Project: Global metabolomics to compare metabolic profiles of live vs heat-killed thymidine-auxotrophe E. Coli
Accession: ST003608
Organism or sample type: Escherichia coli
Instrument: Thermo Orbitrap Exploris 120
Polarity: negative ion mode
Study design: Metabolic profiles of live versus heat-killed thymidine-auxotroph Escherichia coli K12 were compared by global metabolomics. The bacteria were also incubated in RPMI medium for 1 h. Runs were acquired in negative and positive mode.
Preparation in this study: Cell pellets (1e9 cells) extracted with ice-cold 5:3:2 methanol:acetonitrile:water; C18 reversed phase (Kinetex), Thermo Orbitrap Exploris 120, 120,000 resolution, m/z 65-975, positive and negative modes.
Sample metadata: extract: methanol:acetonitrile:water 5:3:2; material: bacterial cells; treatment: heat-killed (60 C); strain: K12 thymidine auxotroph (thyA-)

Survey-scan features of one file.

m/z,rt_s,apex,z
117.929,48,1.8e5,-
89.024,48,1.7e5,-
80.002,49,9.9e4,-
118.927,49,4.6e4,-
66.010,49,1.4e5,-
93.021,49,1.4e5,-
134.895,49,6.0e5,-
136.892,49,1.8e5,-
147.959,49,8.9e4,-
174.992,50,6.3e4,-
193.963,50,5.0e4,-
158.893,50,9.8e4,-
118.016,50,6.3e4,-
162.893,51,2.5e5,-
240.871,51,1.1e5,-
177.968,51,3.7e5,-
117.929,51,1.8e5,-
93.021,51,1.4e5,-
94.981,51,9.5e4,-
98.025,51,7.8e4,-
118.927,52,5.2e4,-
126.965,52,5.6e5,-
166.994,53,9.0e4,-
158.893,54,9.8e4,-
328.045,54,8.1e4,-
134.895,54,3.9e5,-
136.892,54,1.4e5,-
98.025,54,8.2e4,-
141.017,55,5.1e5,-
120.032,55,3.6e5,-
158.893,55,8.8e4,-
94.981,55,8.8e4,-
126.965,55,5.8e5,-
66.010,55,1.4e5,-
160.893,55,1.6e5,-
98.025,55,8.4e4,-
80.002,56,1.1e5,-
216.854,56,4.5e4,-
117.929,56,1.7e5,-
121.016,56,1.3e5,-
121.030,56,7.3e4,-
98.025,57,8.6e4,-
162.893,57,2.5e5,-
66.010,57,1.5e5,-
160.893,57,1.6e5,-
98.025,58,7.7e4,-
117.929,59,1.8e5,-
93.021,59,1.5e5,-
113.036,59,3.5e4,-
141.017,60,4.9e5,-
83.025,60,3.0e5,1
96.970,60,1.8e5,-
109.041,60,5.8e4,-
106.041,60,3.6e4,-
126.965,60,5.5e5,-
118.016,60,6.9e4,-
134.895,60,4.7e5,-
164.072,60,9.7e4,-
66.010,62,1.5e5,-
126.965,62,5.7e5,-
101.024,62,1.2e5,-
121.030,62,7.1e4,-
177.968,62,3.8e5,-
160.038,62,1.2e5,-
112.999,62,1.1e5,-
126.965,63,5.4e5,-
98.025,63,9.4e4,-
96.970,64,1.5e5,-
121.016,64,1.2e5,-
177.968,64,3.9e5,-
117.929,64,1.8e5,-
94.981,64,9.8e4,-
96.960,64,7.4e4,-
68.014,65,1.5e5,-
126.965,65,5.5e5,-
121.030,65,7.6e4,-
164.072,65,1.1e5,-
158.893,65,8.6e4,-
118.016,65,6.6e4,-
136.892,66,1.8e5,-
93.021,66,1.3e5,-
163.953,66,1.0e5,-
176.950,66,8.9e4,-
141.017,66,4.9e5,-
96.970,66,1.5e5,-
271.940,66,4.7e4,-
136.892,67,2.2e5,-
159.894,67,1.5e5,-
162.893,67,2.3e5,-
158.893,67,9.0e4,-
134.895,68,4.2e5,-
164.072,68,1.2e5,-
66.010,68,1.6e5,-
234.872,68,7.1e4,-
135.043,68,9.2e4,-
160.977,68,5.4e4,-
83.025,68,2.7e5,-
126.965,70,5.5e5,-
141.017,70,4.5e5,-
136.892,70,1.7e5,-
134.895,70,4.2e5,-
93.021,70,1.5e5,-
160.893,70,1.7e5,-
66.010,70,1.6e5,-
96.960,71,7.0e4,-
126.965,71,5.3e5,-
66.010,71,1.5e5,-
80.002,71,1.1e5,-
141.017,72,4.7e5,-
134.895,72,4.5e5,-
238.870,72,7.7e4,-
126.965,72,5.5e5,-
177.968,73,4.0e5,-
159.894,73,1.6e5,-
163.953,73,1.1e5,-
98.025,73,9.6e4,-
141.017,73,4.6e5,-
136.892,73,1.8e5,-
66.010,73,1.5e5,-
134.895,74,5.1e5,-
120.032,74,3.4e5,-
121.016,74,1.3e5,-
176.950,74,8.8e4,-
217.003,74,3.7e5,-
166.994,74,9.9e4,-
97.041,74,4.5e4,-
158.893,75,8.4e4,-
117.929,75,1.7e5,-
160.893,75,1.6e5,-
109.041,75,4.9e4,-
141.017,75,4.4e5,-
75.009,75,1.3e5,-
161.894,75,9.4e4,-
162.894,76,2.0e5,-
187.010,76,8.9e4,-
118.016,76,6.9e4,-
134.895,76,4.3e5,-
121.030,76,7.8e4,-
126.965,77,5.7e5,-
97.041,77,4.0e4,-
147.959,77,9.1e4,-
126.965,79,5.3e5,-
177.968,79,4.1e5,-
75.009,80,1.3e5,-
141.017,80,4.9e5,-
162.893,80,2.3e5,-
160.038,80,1.2e5,-
98.025,80,9.8e4,-
121.030,80,7.6e4,-
96.970,80,1.2e5,-
245.984,81,3.8e4,-
160.893,81,1.6e5,-
141.017,81,4.3e5,-
126.965,82,5.5e5,-
93.021,82,1.4e5,-
120.032,82,3.6e5,-
83.025,82,2.7e5,-
118.016,82,6.1e4,-
121.016,82,1.2e5,-
239.871,82,4.5e4,-
66.010,83,1.5e5,-
96.970,83,1.2e5,-
160.893,83,1.5e5,-
147.959,83,8.4e4,-
93.021,84,1.3e5,-
136.892,84,1.6e5,-
98.025,84,9.2e4,-
118.927,84,4.7e4,-
162.893,84,2.2e5,-
118.016,84,6.3e4,-
121.030,84,7.6e4,-
177.968,85,4.2e5,-
164.896,85,9.7e4,-
162.893,85,2.3e5,-
126.965,85,5.5e5,-
141.017,86,4.6e5,-
98.025,86,9.4e4,-
242.873,86,4.6e4,-
163.953,86,1.1e5,-
80.002,87,1.1e5,-
117.929,87,1.8e5,-
159.894,87,1.4e5,-
236.870,87,5.2e4,-
158.893,88,8.9e4,-
237.871,88,7.2e4,-
257.925,88,4.8e4,-
340.796,88,3.7e4,-
177.968,88,3.9e5,-
80.002,88,1.1e5,-
118.016,88,6.4e4,-
93.021,88,1.4e5,-
96.960,88,8.1e4,-
141.017,89,4.9e5,-
117.929,89,1.7e5,-
160.893,89,1.5e5,-
66.010,89,1.5e5,-
126.965,90,5.3e5,-
134.895,90,5.1e5,-
176.950,90,9.6e4,-
147.959,90,8.7e4,-
